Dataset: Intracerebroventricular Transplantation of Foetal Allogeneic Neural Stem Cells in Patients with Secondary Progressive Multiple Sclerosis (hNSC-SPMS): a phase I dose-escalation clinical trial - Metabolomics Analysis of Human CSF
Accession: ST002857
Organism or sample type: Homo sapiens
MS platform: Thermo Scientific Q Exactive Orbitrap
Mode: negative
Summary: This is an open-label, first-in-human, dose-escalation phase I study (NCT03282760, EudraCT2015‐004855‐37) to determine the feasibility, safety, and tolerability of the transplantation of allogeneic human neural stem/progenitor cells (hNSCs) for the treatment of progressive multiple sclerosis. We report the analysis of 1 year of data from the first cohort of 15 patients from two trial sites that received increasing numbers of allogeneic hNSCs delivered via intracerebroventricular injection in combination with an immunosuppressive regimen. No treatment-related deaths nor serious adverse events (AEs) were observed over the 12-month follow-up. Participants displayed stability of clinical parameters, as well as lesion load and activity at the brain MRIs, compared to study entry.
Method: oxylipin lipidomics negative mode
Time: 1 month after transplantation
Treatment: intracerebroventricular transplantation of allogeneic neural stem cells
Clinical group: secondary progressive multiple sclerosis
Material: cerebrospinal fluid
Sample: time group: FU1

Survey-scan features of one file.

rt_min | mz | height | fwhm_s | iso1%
5.10 | 602.0892 | 1.7e5 | 3 | 51
5.10 | 699.0766 | 1.2e5 | 4 | 64
5.10 | 653.0865 | 9.6e4 | 3 | 49
5.10 | 581.0476 | 5.2e4 | 3 | -
5.10 | 627.1091 | 4.9e4 | 3 | 59
5.10 | 589.0702 | 3.9e4 | 3 | -
5.10 | 490.9984 | 3.5e4 | 1 | -
5.10 | 471.0249 | 3.4e4 | 2 | -
5.10 | 582.0498 | 3.2e4 | 3 | -
5.10 | 615.1098 | 3.1e4 | 3 | -
5.10 | 638.1258 | 3.0e4 | 4 | -
5.10 | 583.0480 | 2.9e4 | 2 | -
5.10 | 637.0686 | 2.9e4 | 2 | -
5.10 | 528.0211 | 2.6e4 | 2 | -
5.10 | 658.0295 | 2.6e4 | 1 | -
5.10 | 268.9424 | 2.6e4 | 3 | -
5.10 | 537.0776 | 2.1e4 | 2 | -
5.11 | 112.9843 | 2.6e5 | 2 | -
5.11 | 347.0113 | 2.6e5 | 3 | 16
5.11 | 232.9244 | 2.5e5 | 3 | -
5.11 | 539.0936 | 2.2e5 | 3 | 53
5.11 | 350.9698 | 1.9e5 | 3 | 18
5.11 | 635.0373 | 1.8e5 | 3 | 50
5.11 | 645.0664 | 1.7e5 | 3 | 47
5.11 | 465.0561 | 1.6e5 | 3 | 33
5.11 | 418.9590 | 1.5e5 | 2 | 34
5.11 | 274.9719 | 1.5e5 | 3 | -
5.11 | 507.0022 | 1.3e5 | 3 | 43
5.11 | 659.0275 | 1.3e5 | 4 | -
5.11 | 667.0485 | 1.2e5 | 3 | 55
5.11 | 305.9637 | 1.1e5 | 3 | -
5.11 | 491.0905 | 1.1e5 | 3 | 35
5.11 | 731.0670 | 9.5e4 | 3 | -
5.11 | 393.0169 | 8.6e4 | 3 | 31
5.11 | 732.0673 | 7.6e4 | 2 | 69
5.11 | 643.1414 | 6.6e4 | 4 | 52
5.11 | 306.9610 | 6.5e4 | 3 | -
5.11 | 661.0256 | 6.1e4 | 4 | -
5.11 | 564.3445 | 5.8e4 | 2 | -
5.11 | 527.0206 | 4.7e4 | 2 | -
5.11 | 539.0123 | 4.5e4 | 2 | 39
5.11 | 643.0584 | 3.9e4 | 2 | 36
5.11 | 641.0169 | 3.8e4 | 3 | -
5.11 | 233.9241 | 3.6e4 | 3 | -
5.11 | 533.0054 | 3.5e4 | 2 | -
5.11 | 525.0418 | 3.4e4 | 7 | -
5.11 | 389.0585 | 3.0e4 | 3 | -
5.11 | 478.2937 | 2.9e4 | 3 | -
5.11 | 234.9214 | 2.9e4 | 2 | -
5.11 | 624.1079 | 2.7e4 | 2 | -
5.11 | 642.0185 | 2.7e4 | 3 | -
5.11 | 700.9836 | 2.6e4 | 2 | -
5.11 | 591.0686 | 2.5e4 | 2 | -
5.11 | 317.0549 | 2.5e4 | 3 | -
5.11 | 607.0005 | 2.4e4 | 3 | -
5.12 | 191.0190 | 7.2e4 | 27 | -
5.12 | 576.9981 | 3.4e4 | 2 | -
5.12 | 563.0361 | 2.2e4 | 3 | -
5.12 | 701.4274 | 8.2e4 | 3 | 52
5.12 | 623.1262 | 7.8e4 | 4 | 33
5.12 | 725.3232 | 6.3e4 | 3 | 41
5.12 | 691.3984 | 4.4e4 | 2 | 31
5.12 | 698.2871 | 3.8e4 | 3 | -
5.12 | 611.1337 | 3.7e4 | 3 | -
5.12 | 701.1653 | 3.1e4 | 2 | 58
5.12 | 316.0571 | 2.8e4 | 3 | -
5.12 | 639.1270 | 2.6e4 | 4 | -
5.13 | 315.0581 | 1.7e5 | 3 | -
5.13 | 647.1095 | 1.2e5 | 3 | 52
5.13 | 660.0277 | 6.7e4 | 4 | -
5.13 | 141.0658 | 3.5e4 | 24 | -
5.13 | 662.0260 | 2.8e4 | 4 | -
5.13 | 759.0435 | 2.2e4 | 3 | -
5.13 | 713.0537 | 2.1e4 | 3 | -
5.13 | 689.0916 | 2.1e4 | 3 | -
5.14 | 373.0630 | 1.1e5 | 3 | -
5.14 | 449.3126 | 2.1e4 | 19 | -
5.15 | 583.2566 | 9.1e4 | 3 | 39
5.15 | 369.1411 | 8.5e4 | 3 | 23
5.15 | 333.1382 | 7.5e4 | 3 | -
5.15 | 415.1468 | 3.5e4 | 3 | -
5.16 | 238.6715 | 2.0e4 | 2 | -
5.17 | 613.0756 | 5.6e4 | 4 | 58
5.17 | 239.4447 | 2.8e4 | 3 | -
5.17 | 553.0368 | 2.8e4 | 5 | 44
5.18 | 165.2609 | 2.9e4 | 3 | -
5.19 | 357.0141 | 2.9e5 | 3 | 28
5.19 | 351.2213 | 4.5e4 | 3 | -
5.19 | 573.0910 | 4.2e4 | 3 | -
5.19 | 713.3237 | 2.6e4 | 2 | -
5.19 | 597.0813 | 2.2e5 | 3 | 52
5.19 | 643.0869 | 6.9e4 | 2 | 63
5.19 | 363.2215 | 5.1e4 | 3 | -
5.19 | 431.1235 | 4.4e4 | 8 | 31
5.19 | 299.2592 | 4.3e4 | 3 | -
5.19 | 633.0578 | 3.0e4 | 3 | 43
5.19 | 477.3699 | 2.4e4 | 3 | -
5.20 | 271.2281 | 8.1e4 | 3 | 18
5.20 | 559.0388 | 6.4e4 | 3 | 40
5.20 | 569.0677 | 5.2e4 | 3 | 44
5.20 | 433.0110 | 5.0e4 | 3 | -
5.20 | 591.0499 | 2.3e4 | 2 | -
5.20 | 451.0229 | 2.3e4 | 3 | -
5.22 | 733.1375 | 1.2e5 | 3 | 75
5.22 | 531.3176 | 5.8e4 | 3 | 30
5.22 | 723.1078 | 3.2e4 | 3 | 52
5.22 | 353.2159 | 2.7e4 | 5 | -
5.22 | 687.1322 | 2.1e4 | 2 | -
5.23 | 103.0387 | 8.4e4 | 9 | -
5.24 | 387.0611 | 3.1e5 | 3 | 30
5.25 | 475.3641 | 4.3e4 | 2 | -
5.25 | 657.1612 | 3.6e4 | 7 | -
5.26 | 573.0906 | 9.1e4 | 2 | 45
5.26 | 576.0889 | 2.2e4 | 2 | -
5.27 | 321.2102 | 1.7e5 | 3 | -
5.27 | 301.0232 | 1.6e5 | 5 | -
5.27 | 301.0058 | 5.6e4 | 1 | -
5.27 | 520.1043 | 4.2e4 | 1 | -
5.28 | 165.2610 | 2.7e5 | 3 | -
5.28 | 297.5812 | 1.7e5 | 2 | -
5.28 | 582.6042 | 1.1e5 | 2 | -
5.28 | 131.0700 | 9.1e4 | 1 | -
5.29 | 164.8180 | 3.1e5 | 2 | -
5.29 | 239.6697 | 3.1e5 | 2 | -
5.29 | 224.6718 | 2.9e5 | 2 | -
5.29 | 136.0464 | 2.8e5 | 2 | -
5.29 | 223.6766 | 2.5e5 | 2 | -
5.29 | 206.9962 | 2.4e5 | 2 | -
5.29 | 287.0620 | 1.8e5 | 3 | -
5.29 | 167.0191 | 1.8e5 | 2 | -
5.29 | 242.0387 | 1.4e5 | 3 | -
5.29 | 639.1823 | 1.3e5 | 3 | -
5.29 | 282.9944 | 1.2e5 | 3 | -
5.29 | 507.0304 | 1.0e5 | 3 | -
5.29 | 659.0264 | 9.6e4 | 4 | -
5.29 | 301.0410 | 2.5e5 | 2 | -
5.29 | 221.0485 | 2.4e5 | 2 | -
5.29 | 150.9877 | 2.1e5 | 2 | -
5.29 | 243.0353 | 1.5e5 | 3 | -
5.29 | 164.8201 | 1.3e5 | 3 | -
5.29 | 139.0058 | 1.2e5 | 4 | -
5.29 | 225.7575 | 1.1e5 | 3 | -
5.29 | 133.0678 | 1.1e5 | 3 | -
5.29 | 210.0660 | 8.7e4 | 4 | -
5.30 | 286.0650 | 2.5e5 | 3 | -
5.30 | 598.1301 | 1.5e5 | 3 | -
5.30 | 226.0070 | 8.3e4 | 2 | -
5.31 | 312.5053 | 3.0e5 | 3 | -
5.31 | 449.3120 | 1.5e5 | 2 | -
5.31 | 391.0193 | 1.5e5 | 2 | -
5.31 | 109.0394 | 1.2e5 | 2 | -
5.31 | 103.0386 | 1.1e5 | 5 | -
5.31 | 553.1097 | 1.7e5 | 2 | -
5.31 | 640.1836 | 1.2e5 | 2 | -
5.31 | 656.1600 | 1.1e5 | 12 | -
5.31 | 129.0545 | 7.5e4 | 19 | -
5.31 | 577.1061 | 7.2e4 | 3 | -
5.32 | 599.1141 | 9.4e4 | 2 | -
5.32 | 643.1402 | 8.1e4 | 2 | -
5.32 | 607.4701 | 7.4e4 | 4 | -
5.32 | 729.1787 | 6.6e4 | 10 | -
5.32 | 567.0886 | 2.5e5 | 4 | 53
5.32 | 509.0641 | 2.3e5 | 3 | 43
5.32 | 159.0653 | 4.0e4 | 3 | -
5.33 | 495.0483 | 9.3e4 | 2 | -
5.33 | 575.0699 | 6.5e4 | 2 | -
5.33 | 577.0683 | 4.6e4 | 2 | -
5.33 | 238.9582 | 7.7e4 | 2 | -
5.33 | 222.9366 | 7.5e4 | 2 | -
5.33 | 517.0303 | 4.0e4 | 2 | -
5.33 | 128.0340 | 3.9e4 | 1 | -
5.33 | 185.0810 | 2.3e4 | 3 | -
5.34 | 649.0889 | 5.7e4 | 2 | -
5.34 | 171.0266 | 5.4e4 | 17 | -
5.34 | 154.0863 | 4.9e4 | 15 | -
5.34 | 239.6707 | 4.3e4 | 2 | -
5.34 | 311.0995 | 4.0e4 | 2 | -
5.34 | 169.0973 | 3.1e4 | 7 | -
5.34 | 595.1012 | 9.2e4 | 2 | 55
5.34 | 378.2762 | 8.2e4 | 16 | -
5.34 | 282.9944 | 8.2e4 | 3 | -
5.34 | 223.3794 | 8.1e4 | 3 | -
5.34 | 191.0190 | 7.0e4 | 19 | -
5.34 | 451.0229 | 4.9e4 | 2 | -
5.34 | 159.9778 | 4.5e4 | 3 | -
5.34 | 505.0515 | 4.4e4 | 3 | -
5.34 | 211.0632 | 2.8e4 | 4 | -
5.34 | 129.9746 | 2.7e4 | 15 | -
5.34 | 285.0823 | 2.6e4 | 2 | -
5.35 | 301.0231 | 2.5e5 | 3 | -
5.35 | 431.0327 | 1.7e5 | 9 | 30
5.35 | 433.0112 | 1.1e5 | 2 | -
5.35 | 269.2123 | 9.2e4 | 18 | -
5.35 | 326.1877 | 8.1e4 | 17 | -
5.35 | 299.2587 | 5.4e4 | 3 | -
5.35 | 730.1788 | 4.4e4 | 9 | -
5.35 | 215.0092 | 4.2e4 | 5 | -
5.35 | 317.1062 | 4.2e4 | 6 | -
5.35 | 213.1491 | 3.9e4 | 17 | -
5.35 | 302.0223 | 3.5e4 | 2 | -
5.35 | 164.0820 | 3.5e4 | 16 | -
5.35 | 494.0707 | 3.4e4 | 2 | -
5.35 | 732.0677 | 3.2e4 | 5 | -
5.35 | 218.9822 | 2.7e4 | 7 | -
5.35 | 226.0070 | 2.6e4 | 5 | -
5.35 | 181.0975 | 2.3e4 | 15 | -
5.36 | 149.0710 | 4.0e4 | 15 | -
5.36 | 153.1023 | 3.0e4 | 15 | -
5.36 | 345.0322 | 3.0e4 | 2 | -
5.36 | 127.0364 | 2.5e4 | 5 | -
5.36 | 433.1029 | 2.4e4 | 10 | -
5.36 | 238.9536 | 2.1e4 | 4 | -
5.36 | 159.1017 | 2.1e4 | 16 | -
5.37 | 103.0386 | 8.7e4 | 2 | -
5.37 | 102.9554 | 2.8e4 | 17 | -
5.37 | 558.0590 | 2.1e4 | 2 | -
5.37 | 171.1018 | 5.1e4 | 18 | -
5.37 | 146.9819 | 4.0e4 | 16 | -
5.37 | 122.0347 | 2.9e4 | 2 | -
5.38 | 123.0551 | 4.5e4 | 16 | -
5.38 | 112.9842 | 2.6e5 | 1 | -
5.38 | 660.0276 | 3.8e4 | 5 | -
5.38 | 312.5039 | 3.4e4 | 4 | -
5.38 | 491.0904 | 3.3e4 | 3 | -
5.38 | 616.1047 | 2.3e4 | 3 | -
5.38 | 161.8931 | 2.0e4 | 15 | -
5.39 | 589.0867 | 1.4e5 | 2 | 42
5.39 | 531.0464 | 1.0e5 | 3 | 46
5.39 | 525.0780 | 2.4e4 | 3 | -
5.39 | 361.0268 | 2.0e4 | 2 | -
5.40 | 509.0642 | 2.3e5 | 3 | 38
5.40 | 391.0195 | 1.2e5 | 2 | 28
5.40 | 103.0387 | 9.2e4 | 11 | -
5.40 | 553.1094 | 8.1e4 | 2 | 46
5.40 | 433.0664 | 6.2e4 | 3 | 26
5.40 | 467.0523 | 5.0e4 | 2 | -
5.40 | 437.0251 | 4.7e4 | 2 | -
5.40 | 643.1410 | 4.4e4 | 3 | 57
5.40 | 453.1624 | 4.2e4 | 3 | -
5.40 | 318.9801 | 3.5e4 | 3 | -
5.40 | 192.9281 | 2.1e4 | 12 | -
5.40 | 418.9586 | 2.0e5 | 2 | 33
5.40 | 713.0533 | 1.2e5 | 3 | 70
5.40 | 689.0926 | 1.0e5 | 3 | 56
5.40 | 759.0437 | 8.9e4 | 3 | 58
5.40 | 735.0351 | 6.5e4 | 2 | 47
5.40 | 662.0559 | 4.5e4 | 3 | 65
5.40 | 535.0983 | 4.2e4 | 3 | 53
5.40 | 527.0205 | 3.8e4 | 3 | 44
5.40 | 703.0245 | 3.7e4 | 2 | -
5.40 | 576.9968 | 3.3e4 | 2 | 57
5.40 | 661.0261 | 2.9e4 | 4 | -
5.40 | 683.0929 | 2.6e4 | 3 | -
5.40 | 689.0312 | 2.5e4 | 2 | -
5.40 | 657.0204 | 2.4e4 | 2 | -
5.40 | 703.1083 | 2.1e4 | 2 | -
5.41 | 121.0282 | 4.3e4 | 18 | -
5.41 | 165.0658 | 2.1e4 | 12 | -
5.41 | 501.0880 | 2.0e4 | 11 | -
5.42 | 222.6835 | 5.2e4 | 4 | -
5.43 | 439.2831 | 5.4e4 | 3 | -
5.43 | 108.0441 | 2.5e4 | 15 | -
5.43 | 649.0890 | 1.3e5 | 3 | 63
5.43 | 451.0228 | 1.2e5 | 3 | 31
5.43 | 271.2281 | 1.1e5 | 3 | -
5.43 | 653.0868 | 2.8e4 | 5 | -
5.43 | 569.0673 | 2.8e4 | 4 | 44
5.44 | 591.0498 | 4.2e4 | 3 | 49
5.45 | 595.1017 | 2.6e5 | 3 | 50
5.45 | 433.0112 | 1.8e5 | 3 | 37
5.45 | 493.0697 | 1.1e5 | 4 | 40
5.45 | 505.0511 | 6.3e4 | 3 | 33
5.45 | 573.0902 | 4.0e4 | 2 | 33
5.45 | 537.1142 | 3.8e4 | 4 | 40
5.45 | 369.3010 | 3.8e4 | 2 | -
5.45 | 659.4017 | 3.7e4 | 4 | 48
5.45 | 489.2779 | 3.2e4 | 4 | -
5.45 | 773.0956 | 3.1e4 | 3 | 73
5.45 | 105.0445 | 2.0e4 | 15 | -
5.46 | 227.2013 | 1.0e5 | 5 | 14
5.46 | 295.1893 | 4.3e4 | 2 | -
5.46 | 654.4590 | 2.2e4 | 5 | -
5.47 | 301.0300 | 3.1e4 | 2 | -
5.48 | 762.1327 | 3.4e4 | 2 | 73
5.48 | 641.1074 | 3.2e4 | 4 | 59
5.48 | 581.0495 | 3.0e5 | 3 | 47
5.48 | 490.9961 | 1.5e5 | 3 | 46
5.48 | 739.0879 | 1.4e5 | 2 | 53
5.48 | 717.1055 | 9.8e4 | 3 | 71
5.48 | 649.0360 | 8.4e4 | 2 | 41
5.48 | 734.0958 | 7.0e4 | 2 | 59
5.48 | 307.0471 | 4.3e4 | 3 | -
5.48 | 761.1329 | 3.6e4 | 3 | -
5.48 | 755.1325 | 3.0e4 | 3 | 50
5.49 | 721.1290 | 1.6e5 | 3 | 71
5.49 | 725.1246 | 4.5e4 | 2 | 34
5.49 | 233.0280 | 4.4e4 | 3 | -
5.49 | 159.0085 | 4.2e4 | 3 | -
5.50 | 597.0803 | 4.0e4 | 3 | -
5.50 | 685.4172 | 2.8e4 | 3 | -
5.50 | 748.1479 | 2.5e4 | 3 | 70
5.50 | 433.3320 | 2.3e4 | 3 | -
5.50 | 568.3623 | 7.9e4 | 3 | 36
5.50 | 691.4278 | 4.9e4 | 5 | 39
5.50 | 145.0859 | 2.1e4 | 15 | -
5.52 | 112.9843 | 2.7e5 | 10 | -
5.52 | 327.2331 | 9.2e4 | 2 | 21
5.52 | 248.9601 | 6.2e4 | 18 | -
5.52 | 358.0139 | 2.5e4 | 4 | -
5.52 | 659.0272 | 8.5e4 | 3 | 53
5.52 | 731.0670 | 6.6e4 | 4 | 62
5.52 | 256.2363 | 5.5e4 | 3 | -
5.52 | 585.5102 | 4.3e4 | 2 | -
5.52 | 299.2591 | 4.0e4 | 4 | -
5.52 | 643.0858 | 3.6e4 | 2 | 59
5.52 | 613.5415 | 2.9e4 | 2 | -
5.53 | 351.2517 | 3.2e4 | 4 | -
5.54 | 297.2437 | 8.5e4 | 4 | 15
5.54 | 223.3749 | 4.7e4 | 3 | -
5.54 | 352.2859 | 2.2e4 | 2 | -
5.54 | 613.0761 | 2.2e5 | 2 | 54
5.54 | 649.0542 | 5.4e4 | 2 | 47
5.54 | 655.0679 | 4.3e4 | 3 | 62
5.54 | 659.0822 | 2.8e4 | 2 | -
5.54 | 583.0271 | 2.2e4 | 2 | -
5.55 | 282.9948 | 9.7e4 | 3 | -
5.55 | 433.0299 | 3.1e4 | 5 | -
5.55 | 717.4441 | 2.5e4 | 5 | 54
5.55 | 301.0232 | 3.0e5 | 7 | -
5.55 | 497.0930 | 1.4e5 | 12 | 40
5.55 | 374.0633 | 6.0e4 | 6 | -
5.55 | 302.0227 | 3.7e4 | 3 | -
5.55 | 343.0527 | 3.1e4 | 5 | -
5.56 | 557.0597 | 1.5e5 | 3 | 44
5.56 | 755.1330 | 4.4e4 | 3 | -
5.57 | 490.9960 | 2.2e5 | 3 | 41
5.57 | 739.0877 | 1.5e5 | 2 | 66
5.57 | 785.0930 | 1.0e5 | 2 | 50
5.57 | 723.1275 | 7.5e4 | 3 | 55
5.57 | 649.0344 | 6.4e4 | 2 | 53
5.57 | 775.1475 | 4.9e4 | 3 | 62
5.57 | 641.1072 | 3.7e4 | 3 | 56
5.57 | 388.0976 | 2.5e4 | 3 | -
5.57 | 734.0964 | 1.4e5 | 2 | 64
5.57 | 446.0852 | 1.0e5 | 3 | -
5.57 | 722.1304 | 6.1e4 | 3 | -
5.57 | 611.1146 | 5.4e4 | 4 | 52
5.57 | 163.0605 | 3.0e4 | 4 | -
5.57 | 525.0785 | 2.9e4 | 3 | -
5.57 | 757.1299 | 2.1e4 | 1 | -
5.58 | 761.1326 | 2.8e5 | 3 | 59
5.58 | 463.2341 | 6.2e4 | 16 | -
5.58 | 457.3173 | 5.9e4 | 2 | 28
5.58 | 759.1147 | 3.6e4 | 3 | 62
5.58 | 775.1838 | 3.2e4 | 3 | 76
5.58 | 740.1218 | 3.2e4 | 2 | 72
5.58 | 480.3095 | 2.6e4 | 2 | -
5.58 | 565.0161 | 2.5e4 | 3 | -
5.58 | 627.0558 | 2.5e4 | 3 | -
5.58 | 736.1546 | 2.2e4 | 2 | -
5.58 | 473.3065 | 2.0e4 | 1 | -
5.58 | 657.0474 | 8.2e4 | 3 | 61
5.58 | 729.0867 | 2.7e4 | 2 | 54
5.58 | 160.9728 | 2.1e4 | 7 | -
5.59 | 256.2362 | 6.7e4 | 3 | -
5.59 | 523.0617 | 5.7e4 | 2 | -
5.59 | 474.1921 | 3.2e4 | 2 | -
5.59 | 131.0702 | 3.2e4 | 17 | -
5.59 | 565.1089 | 2.3e4 | 1 | -
5.60 | 493.0695 | 3.1e5 | 3 | 34
5.60 | 537.1141 | 2.3e5 | 2 | 42
5.60 | 375.0244 | 1.9e5 | 4 | -
5.60 | 451.0584 | 6.6e4 | 2 | -
5.60 | 407.2651 | 6.3e4 | 2 | -
5.60 | 667.5332 | 5.3e4 | 2 | -
5.60 | 627.1465 | 4.7e4 | 2 | -
5.60 | 515.0516 | 4.6e4 | 2 | -
5.60 | 185.1176 | 4.0e4 | 16 | -
5.60 | 418.9592 | 3.5e4 | 3 | -
5.60 | 411.1581 | 3.4e4 | 8 | -
5.60 | 504.1510 | 3.1e4 | 2 | -
5.60 | 473.1601 | 2.7e4 | 2 | -
5.60 | 397.2360 | 2.1e4 | 2 | -
5.60 | 473.2818 | 1.6e5 | 4 | 29
5.60 | 725.0869 | 6.2e4 | 2 | -
5.60 | 421.0299 | 5.8e4 | 2 | -
5.60 | 429.1950 | 5.0e4 | 2 | -
5.60 | 511.0073 | 3.1e4 | 2 | -
5.60 | 134.0348 | 2.8e4 | 16 | -
5.60 | 496.0675 | 2.4e4 | 1 | -
5.61 | 727.0851 | 6.5e4 | 1 | -
5.61 | 303.2330 | 7.2e4 | 1 | -
5.61 | 103.0385 | 6.9e4 | 4 | -
5.62 | 253.2169 | 9.3e4 | 2 | -
5.62 | 265.1478 | 5.9e4 | 24 | -
5.62 | 112.9842 | 3.2e5 | 6 | -
5.62 | 283.2643 | 3.0e5 | 4 | -
5.62 | 431.1234 | 2.6e5 | 3 | -
5.62 | 208.9756 | 1.9e5 | 2 | -
5.62 | 358.9927 | 1.4e5 | 3 | -
